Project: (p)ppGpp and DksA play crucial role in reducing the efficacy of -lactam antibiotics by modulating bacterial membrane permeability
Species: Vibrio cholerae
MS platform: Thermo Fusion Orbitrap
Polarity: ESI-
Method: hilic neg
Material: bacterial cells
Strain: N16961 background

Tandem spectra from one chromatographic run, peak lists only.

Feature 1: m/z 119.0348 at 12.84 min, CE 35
59.0135 = 999

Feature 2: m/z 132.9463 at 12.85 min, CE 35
50.8105 = 129
59.0135 = 999
71.0133 = 217
97.4227 = 135
113.5302 = 138
115.0034 = 182

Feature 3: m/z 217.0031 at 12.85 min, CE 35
59.0135 = 999
68.3052 = 64
73.9099 = 69
75.3428 = 68
80.8358 = 74
83.2887 = 61
84.8256 = 67
88.8297 = 65
106.6275 = 64
135.6846 = 70
173.5541 = 133
174.9919 = 208

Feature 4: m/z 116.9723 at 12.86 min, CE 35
59.0134 = 999
73.0290 = 679
75.0083 = 404
99.9254 = 416

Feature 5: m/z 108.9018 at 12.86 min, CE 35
51.5452 = 967
66.6110 = 883
67.8387 = 934
84.6247 = 992
99.5665 = 999

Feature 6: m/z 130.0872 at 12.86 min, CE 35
52.7995 = 926
68.2562 = 999
80.9933 = 746
112.0567 = 748
124.4015 = 774

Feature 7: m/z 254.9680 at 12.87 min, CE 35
59.0135 = 999
156.9904 = 46

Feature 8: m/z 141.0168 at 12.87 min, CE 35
59.0135 = 999

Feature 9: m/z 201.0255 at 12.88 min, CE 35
51.0417 = 140
59.0135 = 999
62.8940 = 141
63.0064 = 144
103.9584 = 161
120.8323 = 145

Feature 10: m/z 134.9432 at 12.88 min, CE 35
59.0134 = 999
99.9253 = 537
111.0470 = 523
127.1424 = 510

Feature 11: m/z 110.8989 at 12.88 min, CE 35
68.3552 = 828
68.6354 = 858
72.3932 = 941
75.4302 = 935
87.0265 = 893
89.6354 = 948
94.0838 = 999

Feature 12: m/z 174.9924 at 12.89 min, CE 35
59.0135 = 999
76.0228 = 173
79.9695 = 179
94.9562 = 185
109.8448 = 216
147.8419 = 190
157.0168 = 194

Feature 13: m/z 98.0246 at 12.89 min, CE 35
60.9927 = 999
62.9370 = 739
71.0622 = 632
89.0489 = 625

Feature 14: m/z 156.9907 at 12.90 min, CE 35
59.0135 = 999

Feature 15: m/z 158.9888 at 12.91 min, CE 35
59.0135 = 999
60.9927 = 38
61.0176 = 49

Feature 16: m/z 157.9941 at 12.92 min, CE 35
59.0135 = 999
60.0169 = 265

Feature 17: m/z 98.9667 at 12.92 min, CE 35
59.0134 = 395
60.9926 = 999
84.0019 = 218
90.1176 = 221

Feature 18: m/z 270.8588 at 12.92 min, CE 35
56.8952 = 727
56.9428 = 999
59.0135 = 899
93.0539 = 713
106.9359 = 809
208.1659 = 664
222.1988 = 792
261.7328 = 656

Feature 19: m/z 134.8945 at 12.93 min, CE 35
56.0054 = 422
59.0134 = 920
76.0329 = 408
99.9252 = 373
121.9027 = 295
134.8941 = 999

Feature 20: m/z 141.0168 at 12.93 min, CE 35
59.0135 = 999

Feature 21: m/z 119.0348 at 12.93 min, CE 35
59.0135 = 999

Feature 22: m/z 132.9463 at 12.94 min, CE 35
59.0135 = 999
67.7054 = 169
69.2860 = 155
71.0134 = 299
88.5602 = 151
94.8233 = 147
115.0030 = 295
123.2243 = 170
126.5834 = 151

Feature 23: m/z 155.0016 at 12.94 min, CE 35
59.0135 = 999

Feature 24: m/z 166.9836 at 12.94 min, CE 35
59.0521 = 288
116.8793 = 267
120.9413 = 747
138.9517 = 869
148.9728 = 999
151.8714 = 284
166.9831 = 864

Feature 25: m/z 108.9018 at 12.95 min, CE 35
55.0804 = 908
64.3352 = 859
70.4995 = 999
75.4486 = 769
97.4568 = 771

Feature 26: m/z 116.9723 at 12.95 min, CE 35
59.0134 = 999
93.0207 = 285
97.1281 = 309
99.9251 = 482

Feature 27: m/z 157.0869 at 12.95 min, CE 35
59.0135 = 999

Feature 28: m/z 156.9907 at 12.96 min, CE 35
59.0135 = 999

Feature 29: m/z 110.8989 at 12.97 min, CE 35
57.3745 = 834
73.4662 = 900
80.5812 = 993
100.1950 = 937
106.2979 = 999

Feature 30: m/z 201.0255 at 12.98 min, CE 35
50.6697 = 129
50.7702 = 121
53.8966 = 110
55.4594 = 114
59.0135 = 999
84.7191 = 130
135.7048 = 129
157.7414 = 134
160.8773 = 140
173.5550 = 287
175.7548 = 133

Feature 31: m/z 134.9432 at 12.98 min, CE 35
59.0134 = 999
78.0892 = 354
126.0607 = 333
128.0872 = 329

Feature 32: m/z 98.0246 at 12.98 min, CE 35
58.9178 = 999
65.9667 = 978
78.9586 = 828
82.0930 = 756

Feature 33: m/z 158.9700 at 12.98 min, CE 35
59.0135 = 999
60.0168 = 41
61.0176 = 48

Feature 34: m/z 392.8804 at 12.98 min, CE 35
59.0134 = 999
63.0858 = 286
66.8901 = 319
78.0418 = 282
82.1125 = 248
82.8896 = 234
144.1684 = 268
150.0042 = 305
239.7317 = 288

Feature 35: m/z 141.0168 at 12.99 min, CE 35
59.0135 = 999

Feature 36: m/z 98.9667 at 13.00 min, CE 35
51.3199 = 229
56.2527 = 304
58.6326 = 217
58.6949 = 249
59.0134 = 519
60.5185 = 215
60.9926 = 999
69.3245 = 220
69.6587 = 210
77.7404 = 253
89.8488 = 271

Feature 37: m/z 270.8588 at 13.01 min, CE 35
52.0810 = 528
59.0134 = 600
59.1214 = 641
60.6712 = 497
64.2245 = 533
67.7410 = 522
79.0117 = 494
82.2049 = 612
83.8603 = 523
88.3055 = 574
119.7923 = 549
173.5445 = 999
181.7491 = 529

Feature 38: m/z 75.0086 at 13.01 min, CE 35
50.8798 = 380
68.7571 = 388
69.0634 = 403
75.0083 = 999

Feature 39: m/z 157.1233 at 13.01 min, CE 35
59.0135 = 999

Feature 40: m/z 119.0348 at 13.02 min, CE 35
59.0135 = 999

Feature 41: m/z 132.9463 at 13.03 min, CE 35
59.0135 = 999
61.5381 = 144
63.7866 = 124
69.5040 = 150
71.0133 = 231
96.0017 = 125
97.6704 = 119
98.7210 = 137
98.7711 = 131
100.1844 = 131
121.3764 = 144
122.7551 = 150

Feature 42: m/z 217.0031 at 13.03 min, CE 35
59.0135 = 999
69.9997 = 63
125.0730 = 62
174.9921 = 314
217.0025 = 81

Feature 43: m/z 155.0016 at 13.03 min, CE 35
59.0135 = 999

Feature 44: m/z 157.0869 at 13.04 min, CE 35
59.0135 = 999

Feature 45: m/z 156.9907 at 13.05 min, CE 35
59.0135 = 999

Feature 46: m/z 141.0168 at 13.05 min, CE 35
59.0135 = 999

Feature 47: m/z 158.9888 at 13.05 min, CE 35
59.0135 = 999
60.0167 = 38
61.0176 = 55

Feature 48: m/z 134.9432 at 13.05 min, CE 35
59.0133 = 999
65.0373 = 485
78.9838 = 573
91.9081 = 498
123.1576 = 531

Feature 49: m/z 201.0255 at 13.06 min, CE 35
59.0135 = 999
76.0837 = 140
78.9347 = 127
78.9375 = 115
86.1019 = 115
139.0964 = 127
173.8289 = 129
176.2112 = 128

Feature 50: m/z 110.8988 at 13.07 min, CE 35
50.6186 = 865
52.2333 = 854
52.4567 = 917
55.1583 = 855
55.4665 = 960
55.8290 = 831
59.6155 = 999
63.9006 = 804
66.5739 = 744
79.5690 = 924
88.3319 = 975
89.2158 = 928

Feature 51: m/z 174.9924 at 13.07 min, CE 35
59.0133 = 999
65.9862 = 230
124.0724 = 235
137.1786 = 212
147.1056 = 226
163.8922 = 215

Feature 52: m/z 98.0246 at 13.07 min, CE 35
50.8774 = 977
60.2254 = 961
64.8892 = 999
71.8403 = 997
73.1478 = 888
77.8602 = 846
86.4041 = 897
92.5239 = 877

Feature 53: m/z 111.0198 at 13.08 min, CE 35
50.3008 = 424
68.1714 = 483
76.6060 = 415
87.9768 = 473
111.0194 = 999

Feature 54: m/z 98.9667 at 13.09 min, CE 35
51.0766 = 312
55.9195 = 284
59.0134 = 434
60.9926 = 999
69.0781 = 358
79.0661 = 322

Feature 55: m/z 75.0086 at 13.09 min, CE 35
50.6474 = 454
56.2353 = 401
68.1213 = 466
68.6037 = 452
69.0657 = 541
71.2555 = 485
72.3933 = 533
75.0084 = 999

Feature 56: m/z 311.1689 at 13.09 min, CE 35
51.0761 = 108
51.9831 = 128
59.0134 = 411
60.9741 = 107
70.0128 = 104
86.0294 = 117
113.9286 = 104
128.1291 = 121
176.1621 = 100
182.0320 = 106
183.0115 = 412
183.9049 = 97
254.0619 = 143
311.1683 = 999

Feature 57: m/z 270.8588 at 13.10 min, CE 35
53.9670 = 814
57.9223 = 743
59.0134 = 999
66.0860 = 666
83.9576 = 811
188.0296 = 804
262.9351 = 819

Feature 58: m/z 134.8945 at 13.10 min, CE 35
51.0507 = 310
59.0134 = 641
99.9254 = 444
115.0189 = 325
134.8941 = 999

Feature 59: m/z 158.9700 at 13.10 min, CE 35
59.0135 = 999
61.0176 = 57

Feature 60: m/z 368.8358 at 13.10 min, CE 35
55.9148 = 775
108.8642 = 964
134.0613 = 750
149.1824 = 749
149.9782 = 847
149.9845 = 878
149.9906 = 821
154.8781 = 811
252.9167 = 935
366.3964 = 999
366.4278 = 872

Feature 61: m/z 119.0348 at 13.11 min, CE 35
59.0135 = 999

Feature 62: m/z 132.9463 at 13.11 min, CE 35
54.9395 = 153
59.0135 = 999
71.0133 = 182
118.9897 = 177

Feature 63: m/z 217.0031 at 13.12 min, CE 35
59.0135 = 999
74.0385 = 55
74.8817 = 55
174.9920 = 178

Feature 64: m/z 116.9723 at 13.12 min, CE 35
59.0134 = 999
69.0816 = 302
73.0290 = 297

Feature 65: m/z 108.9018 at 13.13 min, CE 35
50.3921 = 718
57.8351 = 748
60.4073 = 784
60.8323 = 817
70.1698 = 786
72.2112 = 999
75.1804 = 874
81.7590 = 748
86.7554 = 836
88.4452 = 813
100.0720 = 809

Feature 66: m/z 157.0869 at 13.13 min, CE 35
59.0135 = 999

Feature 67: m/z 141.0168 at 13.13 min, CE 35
59.0135 = 999

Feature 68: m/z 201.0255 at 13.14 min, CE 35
52.9469 = 102
52.9585 = 114
59.0135 = 999
121.1128 = 137
141.9587 = 102

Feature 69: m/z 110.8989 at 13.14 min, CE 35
51.6306 = 728
53.4543 = 930
60.8564 = 814
62.6669 = 753
63.8257 = 831
65.0229 = 757
69.8149 = 799
96.3216 = 999
97.7772 = 827

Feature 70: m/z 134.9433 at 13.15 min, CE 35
59.0134 = 743
60.9456 = 436
99.9253 = 999
110.1078 = 445
124.1615 = 443
128.9349 = 475

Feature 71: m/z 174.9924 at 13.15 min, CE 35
59.0135 = 999
94.9317 = 207
107.1119 = 228
130.8459 = 208
169.9069 = 248

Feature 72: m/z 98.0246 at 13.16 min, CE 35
54.5609 = 774
69.0071 = 742
70.2222 = 898
73.4591 = 768
73.4749 = 870
77.9078 = 844
87.5478 = 823
93.7052 = 812
98.0243 = 999

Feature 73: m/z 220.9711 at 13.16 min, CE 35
59.0134 = 999
67.0886 = 319
73.9177 = 327
79.8698 = 306
103.0848 = 323
111.1253 = 356
193.2478 = 349

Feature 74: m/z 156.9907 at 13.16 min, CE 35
59.0135 = 999

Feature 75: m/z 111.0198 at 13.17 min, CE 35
50.0518 = 256
71.9146 = 232
89.1210 = 231
107.9017 = 272
111.0194 = 999

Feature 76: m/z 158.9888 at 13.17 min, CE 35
59.0135 = 999
61.0176 = 50

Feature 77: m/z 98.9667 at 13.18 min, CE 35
51.5060 = 272
55.7407 = 258
57.6664 = 219
58.4170 = 246
59.0134 = 379
60.9926 = 999
62.4095 = 206
67.7219 = 224
67.8338 = 225
68.0443 = 249
83.6097 = 272
87.6080 = 240
91.5292 = 249

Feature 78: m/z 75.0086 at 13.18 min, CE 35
56.3434 = 377
56.8868 = 452
57.8809 = 355
59.1858 = 380
75.0082 = 999

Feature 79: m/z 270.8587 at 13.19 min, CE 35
59.0135 = 999
63.0583 = 655
109.1485 = 633
115.9202 = 681
220.2724 = 701
222.2027 = 670
234.1066 = 648

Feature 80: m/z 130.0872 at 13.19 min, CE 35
51.0837 = 999
55.9154 = 893
56.1272 = 912
56.7769 = 780
63.6129 = 838
70.0221 = 724
105.8156 = 792

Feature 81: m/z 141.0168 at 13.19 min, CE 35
59.0135 = 999

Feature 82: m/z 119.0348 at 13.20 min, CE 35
59.0136 = 999

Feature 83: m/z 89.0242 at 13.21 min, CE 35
57.2375 = 473
60.3106 = 545
64.1081 = 532
68.5118 = 541
76.0484 = 572
89.0238 = 999

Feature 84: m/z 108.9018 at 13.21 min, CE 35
51.7214 = 713
53.3395 = 736
57.1673 = 786
60.4019 = 732
66.8066 = 752
70.6367 = 819
84.2522 = 779
85.0150 = 740
98.6061 = 999
103.5883 = 775
106.0920 = 857

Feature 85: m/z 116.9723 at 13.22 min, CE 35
50.9386 = 350
52.0045 = 438
59.0135 = 999
59.9204 = 414
70.9489 = 422
73.0290 = 463
82.9012 = 362
83.9942 = 400
92.9044 = 420
99.9253 = 450

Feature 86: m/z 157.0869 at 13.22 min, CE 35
59.0135 = 999

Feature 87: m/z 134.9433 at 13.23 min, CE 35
59.0134 = 999
99.9251 = 685
114.1391 = 435

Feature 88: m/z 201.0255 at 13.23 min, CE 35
52.7278 = 121
56.8827 = 105
57.3527 = 104
57.8728 = 132
58.9431 = 138
59.0135 = 999
66.3069 = 115
67.6527 = 122
68.3379 = 107
81.2317 = 137
90.4872 = 127
161.7075 = 116

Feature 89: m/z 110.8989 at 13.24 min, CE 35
60.8958 = 954
66.0070 = 839
66.0096 = 999

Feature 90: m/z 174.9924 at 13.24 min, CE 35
51.1323 = 171
59.0135 = 999
66.0136 = 216
66.7999 = 185
85.7501 = 163
105.2849 = 164
117.0823 = 156
117.2054 = 150

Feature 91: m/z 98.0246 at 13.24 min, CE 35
57.8209 = 897
75.7436 = 999
